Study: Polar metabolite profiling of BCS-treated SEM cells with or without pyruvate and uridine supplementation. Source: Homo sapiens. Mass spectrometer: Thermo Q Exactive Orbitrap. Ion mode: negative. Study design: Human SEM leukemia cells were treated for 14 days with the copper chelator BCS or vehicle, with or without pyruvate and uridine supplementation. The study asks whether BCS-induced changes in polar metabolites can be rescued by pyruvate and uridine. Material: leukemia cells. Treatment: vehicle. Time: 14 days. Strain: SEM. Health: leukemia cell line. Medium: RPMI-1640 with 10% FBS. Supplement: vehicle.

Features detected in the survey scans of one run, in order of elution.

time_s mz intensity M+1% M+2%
754 187.098 8.8e4 - -
754 114.019 7.9e4 - -
754 178.992 5.9e4 - -
756 319.031 2.8e5 13 -
756 73.029 1.7e5 - -
756 177.092 6.7e4 - -
758 116.983 3.8e5 - -
758 461.057 1.0e5 - -
758 113.061 5.8e4 - -
759 93.019 8.5e4 - -
759 133.014 7.6e4 - -
761 163.061 9.7e4 - -
761 516.965 8.1e4 - -
761 503.981 6.7e4 27 -
761 249.170 6.3e4 - -
761 175.032 5.9e4 - -
762 422.088 6.8e4 22 -
764 388.945 1.2e5 - -
764 257.981 8.5e4 - -
768 199.008 1.8e5 - -
768 427.054 1.2e5 - -
768 565.098 8.0e4 26 -
770 408.042 8.0e4 - -
770 393.050 8.0e4 - -
771 337.041 1.3e5 13 -
771 124.016 7.5e4 - -
771 137.024 6.5e4 - -
773 112.988 1.9e5 - -
773 97.029 1.5e5 - -
774 392.047 5.3e5 - -
775 172.025 1.3e6 6 -
775 125.024 7.1e5 - -
775 121.029 6.6e5 - -
775 169.014 1.4e5 - -
775 142.027 7.3e4 - -
775 356.026 6.9e4 - -
776 312.036 7.3e5 14 -
776 117.019 4.9e5 - -
776 111.020 6.0e4 - -
779 185.112 9.3e4 - -
779 361.041 6.3e4 - -
779 546.951 6.2e4 27 -
780 498.849 7.4e4 - -
781 418.872 1.5e5 - -
781 524.982 7.5e4 - -
782 419.871 1.6e5 - -
782 543.951 3.3e5 31 17
782 239.871 2.9e5 - -
782 579.028 2.1e5 18 -
782 161.894 1.5e5 - -
782 199.097 6.3e4 - -
783 521.983 6.9e5 12 4
783 499.849 1.6e5 - -
783 496.849 1.1e5 - -
783 420.873 1.0e5 - -
783 417.871 9.0e4 - -
783 493.850 8.2e4 - -
783 495.848 6.7e4 - -
784 162.893 3.3e5 - -
784 160.893 2.4e5 - -
784 421.872 2.3e5 12 36
784 112.988 2.2e5 - -
784 159.894 2.2e5 - -
784 156.895 2.0e5 - -
784 415.873 1.3e5 - -
784 271.472 9.9e4 30 -
784 501.850 7.7e4 17 -
785 240.871 7.6e5 - -
785 237.871 4.9e5 - -
785 349.041 4.7e5 14 -
785 234.872 4.6e5 - -
785 80.965 3.9e5 - -
785 242.873 3.1e5 - -
785 236.870 3.0e5 - -
785 497.848 1.2e5 - -
785 98.025 1.0e5 - -
785 173.082 6.2e4 - -
785 152.035 6.2e4 - -
787 238.870 5.6e5 - -
787 318.848 9.1e4 - -
787 164.895 1.4e5 - -
787 158.893 1.2e5 - -
788 189.004 1.3e6 6 -
788 229.959 1.9e5 9 -
788 316.847 7.1e4 - -
790 208.976 6.7e4 - -
792 347.026 4.8e5 14 -
792 315.848 7.2e4 - -
798 112.988 1.4e5 - -
798 215.997 8.6e4 - -
798 213.186 7.6e4 - -
801 337.041 8.4e4 - -
802 232.925 5.8e4 - -
804 136.964 9.1e4 - -
806 112.988 1.5e5 - -
809 135.030 7.4e5 - -
809 127.004 6.4e5 5 -
812 231.948 1.1e5 - -
813 146.025 6.0e4 - -
815 112.988 1.4e5 - -
